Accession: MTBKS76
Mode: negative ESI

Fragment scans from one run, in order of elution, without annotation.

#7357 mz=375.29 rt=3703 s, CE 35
strong (>30%): 328.79 329.86 330.76
medium (5-30%): 172.63 215.05 238.93 239.78 253.48 274.98 305.63 307.48 317.00 331.89 356.09 357.09 375.23
weak (<5%): 233.29 282.93

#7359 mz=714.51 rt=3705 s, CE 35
strong (>30%): 255.16 277.21 279.13
medium (5-30%): 256.19 278.10 280.33 452.19 453.16
weak (<5%): 459.28 670.98

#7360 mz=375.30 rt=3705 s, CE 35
strong (>30%): 290.83 328.65 330.89
medium (5-30%): 169.04 272.46 275.00 302.73 306.18 307.22 308.07 329.76 331.77 332.79 356.14 359.14 360.01 373.20 375.39

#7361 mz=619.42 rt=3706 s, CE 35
strong (>30%): 572.47 573.63
medium (5-30%): 352.95 417.37 443.84 463.35 483.27 490.90 530.08 549.35 550.75 551.57 552.63 553.25 562.81 568.46 571.62 583.33

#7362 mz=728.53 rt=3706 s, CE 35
strong (>30%): 267.18 281.21 659.12
medium (5-30%): 253.29 268.21 282.16 295.32 478.22 660.44 668.15 710.11
weak (<5%): 464.07 479.33 592.17 667.22 709.36

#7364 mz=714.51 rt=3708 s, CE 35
strong (>30%): 255.18 277.12 279.18
medium (5-30%): 256.21 278.16 280.21 452.17 453.17
weak (<5%): 459.10 671.10

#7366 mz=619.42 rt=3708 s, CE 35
strong (>30%): 447.31 462.97 483.32 483.99 535.21 549.82 551.94 573.09 574.07 600.26 601.45
medium (5-30%): 323.31 464.06 465.62 466.48 482.67 524.14 552.93

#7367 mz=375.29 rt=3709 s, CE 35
strong (>30%): 328.59 330.60
medium (5-30%): 232.91 239.19 269.97 288.48 289.87 290.89 299.73 301.30 305.99 306.98 329.32 332.70 356.57 357.60 359.07 375.17

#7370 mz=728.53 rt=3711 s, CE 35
strong (>30%): 267.15 281.14 659.12
medium (5-30%): 268.15 282.26 478.14 571.23 660.18 661.31 668.20 709.22 709.99
weak (<5%): 253.23 295.19 464.19 553.23 667.16 680.53

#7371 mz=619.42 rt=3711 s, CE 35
strong (>30%): 464.98 549.71 550.79 551.61 572.21 573.07 573.94 599.74
medium (5-30%): 310.09 360.98 451.05 482.77 483.92 558.23 579.39 601.22 602.43 609.19

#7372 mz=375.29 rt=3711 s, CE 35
strong (>30%): 328.90 330.90
medium (5-30%): 239.95 289.79 291.01 305.88 306.88 307.67 316.11 328.22 329.94 331.93 341.10 342.19 356.07 356.87 358.10 359.19

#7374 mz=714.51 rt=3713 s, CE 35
strong (>30%): 255.19 277.15 279.16
medium (5-30%): 256.15 278.17 280.17 452.22 453.19 667.12
weak (<5%): 459.20 476.19 478.24

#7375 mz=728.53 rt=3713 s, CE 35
strong (>30%): 267.18 281.26 659.18
medium (5-30%): 268.24 282.32 478.19 592.52 660.21 661.15 668.08 709.43 710.14
weak (<5%): 253.17 295.32 571.13 591.82 667.12

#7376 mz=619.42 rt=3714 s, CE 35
strong (>30%): 361.03 447.07 482.82 484.00 550.03 551.15 552.52 560.56 573.15 573.96 601.10
medium (5-30%): 416.06 429.00 433.54 441.77 445.06 571.16 571.79

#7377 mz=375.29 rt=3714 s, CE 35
strong (>30%): 328.83 330.20 330.89 331.99 357.93
medium (5-30%): 196.58 232.23 239.87 262.98 288.91 291.00 292.21 305.89 306.80 317.06 342.28 347.21 375.40

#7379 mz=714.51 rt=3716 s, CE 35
strong (>30%): 255.13 277.16 279.18
medium (5-30%): 278.24 280.22 452.25
weak (<5%): 256.15 453.17 670.99

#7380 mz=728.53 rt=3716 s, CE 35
strong (>30%): 267.15 281.18 659.22
medium (5-30%): 268.22 282.19 295.49 478.20 660.21 668.16 680.82 709.28 710.04
weak (<5%): 253.36 464.36 592.25 661.15

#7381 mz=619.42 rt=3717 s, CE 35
strong (>30%): 445.05 532.70 549.64 550.97 552.31 572.04 573.10 573.84 583.16 598.80
medium (5-30%): 224.88 255.33 431.73 484.03 505.62 571.40 574.99 601.18

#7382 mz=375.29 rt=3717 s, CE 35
strong (>30%): 328.61 330.03 330.74 357.02 375.29
medium (5-30%): 164.78 267.86 279.14 289.76 290.82 307.07 315.92 318.73 331.78 332.85 342.26 354.97 359.29

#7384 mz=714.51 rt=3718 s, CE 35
strong (>30%): 255.19 277.20 279.22
medium (5-30%): 256.30 278.21 280.22 452.18
weak (<5%): 453.11 459.22

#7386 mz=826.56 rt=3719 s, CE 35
strong (>30%): 766.31 767.32
medium (5-30%): 764.22 765.41

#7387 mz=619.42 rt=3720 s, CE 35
strong (>30%): 482.96 551.16 552.61 560.68 572.04 572.75 573.90 576.05 601.43
medium (5-30%): 380.78 392.15 415.08 417.11 482.12 484.21 583.19 584.00 599.10

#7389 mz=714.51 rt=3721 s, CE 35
strong (>30%): 255.15 277.24 279.18
medium (5-30%): 256.12 278.23 280.16 452.17 459.13
weak (<5%): 391.25 453.12

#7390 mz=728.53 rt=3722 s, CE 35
strong (>30%): 267.20 281.34 659.18
medium (5-30%): 268.31 282.34 295.22 478.29 660.20 661.23 668.10 709.98
weak (<5%): 253.16 280.69 570.84 592.09 667.31 680.95 709.26

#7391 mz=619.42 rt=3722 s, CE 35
strong (>30%): 483.05 521.28 550.92 552.06 560.96 571.72 572.97 573.69
medium (5-30%): 309.05 354.96 377.27 445.00 462.47 465.00 522.12 549.88 574.34 582.91

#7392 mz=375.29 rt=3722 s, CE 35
strong (>30%): 328.99 330.95
medium (5-30%): 288.95 290.00 290.80 305.92 306.93 307.75 316.56 330.07 332.80 342.26 355.05 356.23 357.20 359.29 373.23 375.58

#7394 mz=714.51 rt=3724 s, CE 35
strong (>30%): 255.18 277.15 279.24
medium (5-30%): 256.30 278.30 280.25 452.15
weak (<5%): 434.44 459.38

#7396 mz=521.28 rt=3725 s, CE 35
strong (>30%): 429.23 447.19
medium (5-30%): 161.02 430.29 448.24 474.05
weak (<5%): 464.84 475.04

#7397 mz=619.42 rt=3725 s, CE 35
strong (>30%): 463.06 463.88 483.48 551.83 573.05 574.05 584.82
medium (5-30%): 341.32 355.33 375.22 391.13 464.83 529.52 531.52 548.86 550.65 571.90 600.94

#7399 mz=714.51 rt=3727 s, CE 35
strong (>30%): 255.29 277.20 279.25
medium (5-30%): 256.26 278.35 280.31 452.16 453.29
weak (<5%): 434.29 553.17 670.96

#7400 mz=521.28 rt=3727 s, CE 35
strong (>30%): 429.17 447.25
medium (5-30%): 430.25 448.33 474.06
weak (<5%): 160.97 464.93

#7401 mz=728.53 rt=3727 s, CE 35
strong (>30%): 267.22 281.22 659.22
medium (5-30%): 253.39 268.25 282.23 295.36 478.27 660.27 668.10 709.44 710.20
weak (<5%): 592.44 667.24 681.60

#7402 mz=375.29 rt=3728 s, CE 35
strong (>30%): 328.61 329.69 330.70 331.81
medium (5-30%): 133.03 233.08 238.82 290.33 305.03 306.05 306.96 315.36 316.92 332.60 356.44 358.95 373.29
weak (<5%): 347.34

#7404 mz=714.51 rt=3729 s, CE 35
strong (>30%): 255.21 277.14 279.23
medium (5-30%): 256.23 278.32 280.23 452.14 453.12
weak (<5%): 391.05 459.20 553.30

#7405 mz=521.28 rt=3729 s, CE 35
strong (>30%): 429.22 447.18
medium (5-30%): 161.07 430.21 448.20 473.99
weak (<5%): 475.08

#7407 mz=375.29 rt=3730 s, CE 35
strong (>30%): 328.82 329.82 330.98
medium (5-30%): 191.04 289.77 291.11 292.19 306.80 307.93 309.95 314.97 331.87 346.31 355.93 356.57 357.48 358.22 360.30

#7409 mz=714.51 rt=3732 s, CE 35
strong (>30%): 255.31 277.20 279.23
medium (5-30%): 278.30 280.31 452.19 453.27
weak (<5%): 256.26 459.24 553.37 671.19

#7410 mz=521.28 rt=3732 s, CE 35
strong (>30%): 429.18 447.20
medium (5-30%): 160.98 430.30 448.27 474.13
weak (<5%): 475.17

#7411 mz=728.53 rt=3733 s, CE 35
strong (>30%): 267.18 281.18 659.16
medium (5-30%): 253.14 268.26 282.21 295.35 464.27 478.11 660.34 710.05
weak (<5%): 479.07 661.33 668.24 709.32

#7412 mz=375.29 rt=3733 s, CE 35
strong (>30%): 306.99 328.07 329.98 330.89
medium (5-30%): 222.43 286.46 289.85 316.91 318.01 318.82 328.79 331.93 332.90 346.14 356.13 357.93 359.21 375.29

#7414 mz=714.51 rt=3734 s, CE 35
strong (>30%): 255.35 277.23 279.22
medium (5-30%): 256.23 278.43 280.25 452.21 459.20 553.33
weak (<5%): 391.08 453.25

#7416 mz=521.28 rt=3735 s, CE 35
strong (>30%): 429.19 447.19
medium (5-30%): 161.04 430.23 448.28 474.04
weak (<5%): 464.83 475.10

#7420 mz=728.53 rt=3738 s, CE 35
strong (>30%): 267.17 281.15 659.16
medium (5-30%): 268.20 282.20 295.23 478.19 660.08 668.20 709.25 709.96
weak (<5%): 253.24 479.20 661.10

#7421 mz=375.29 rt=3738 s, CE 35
strong (>30%): 328.80 329.83 330.86 331.75
medium (5-30%): 178.12 233.04 269.08 288.88 290.90 306.18 307.45 328.00 332.66 356.14 357.28 358.53 373.62 375.15

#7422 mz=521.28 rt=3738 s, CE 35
strong (>30%): 429.18 447.20
medium (5-30%): 430.16 448.26 464.79 474.01 475.15
weak (<5%): 161.05 519.34

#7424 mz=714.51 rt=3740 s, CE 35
strong (>30%): 255.18 277.21 279.21
medium (5-30%): 256.17 278.34 280.27 452.18 553.14 671.15
weak (<5%): 391.19 453.37 554.22

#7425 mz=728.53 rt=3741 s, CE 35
strong (>30%): 267.20 281.25 659.32
medium (5-30%): 268.21 282.31 295.29 478.20 660.29 668.02 681.37 710.17
weak (<5%): 253.08 479.28 667.28 709.51

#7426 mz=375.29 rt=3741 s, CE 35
strong (>30%): 328.78 330.70 331.68
medium (5-30%): 166.05 285.07 290.46 305.90 307.42 310.07 315.98 316.92 329.88 348.71 356.33 357.68 358.98 373.23 375.49

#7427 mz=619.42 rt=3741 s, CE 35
strong (>30%): 463.41 551.77 573.45 574.12
medium (5-30%): 307.22 445.23 446.96 447.98 462.71 466.73 483.17 521.21 550.75 552.44 560.54 571.34 572.40 600.67

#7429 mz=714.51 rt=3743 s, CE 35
strong (>30%): 255.19 277.17 279.20
medium (5-30%): 256.30 278.21 280.26 452.18 453.16 553.22
weak (<5%): 391.22 459.24 571.28

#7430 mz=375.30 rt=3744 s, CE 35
strong (>30%): 328.68 330.81
medium (5-30%): 288.09 306.03 307.16 308.00 311.80 313.40 316.94 327.85 329.82 331.97 332.76 356.05 372.81
weak (<5%): 157.86 357.03 371.09

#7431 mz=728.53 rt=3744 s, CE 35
strong (>30%): 267.12 281.15
medium (5-30%): 253.11 268.15 282.22 295.22 464.25 478.15 479.25 659.14 660.09 709.44 710.18
weak (<5%): 234.05 590.54 668.00

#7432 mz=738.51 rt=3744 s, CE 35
strong (>30%): 279.18
medium (5-30%): 280.30 476.30

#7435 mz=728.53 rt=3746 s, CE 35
strong (>30%): 267.19 281.16 659.20
medium (5-30%): 253.31 268.26 282.29 295.20 464.28 478.24 479.29 660.30 661.31 667.13 668.14 710.14
weak (<5%): 446.08 592.47 709.26

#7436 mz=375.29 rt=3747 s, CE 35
strong (>30%): 306.89 307.89 328.40 329.73 330.79
medium (5-30%): 290.69 302.34 312.96 315.02 329.08 331.81 342.01 347.69 355.24 356.32 358.03 359.22 360.05

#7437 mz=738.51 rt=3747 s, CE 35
strong (>30%): 279.19
medium (5-30%): 280.17 476.20
weak (<5%): 669.25 670.24

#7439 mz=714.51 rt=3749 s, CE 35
strong (>30%): 255.24 277.18 279.20
medium (5-30%): 256.37 278.14 280.19 452.14 453.15 553.30
weak (<5%): 457.15 459.24 476.14 554.24 671.00

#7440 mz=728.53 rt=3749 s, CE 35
strong (>30%): 267.17 281.18
medium (5-30%): 253.19 268.19 282.18 295.28 478.25 479.23 658.54 659.26 660.23 667.14 668.08 710.10
weak (<5%): 464.36 682.92

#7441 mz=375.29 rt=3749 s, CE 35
strong (>30%): 306.94 328.74 330.33 331.14
medium (5-30%): 288.94 289.84 290.82 316.09 331.86 332.49 355.10 357.22 373.49 375.39
weak (<5%): 232.26 269.75 291.76 305.56

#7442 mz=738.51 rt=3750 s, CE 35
strong (>30%): 279.18
medium (5-30%): 280.31 476.21
weak (<5%): 477.33
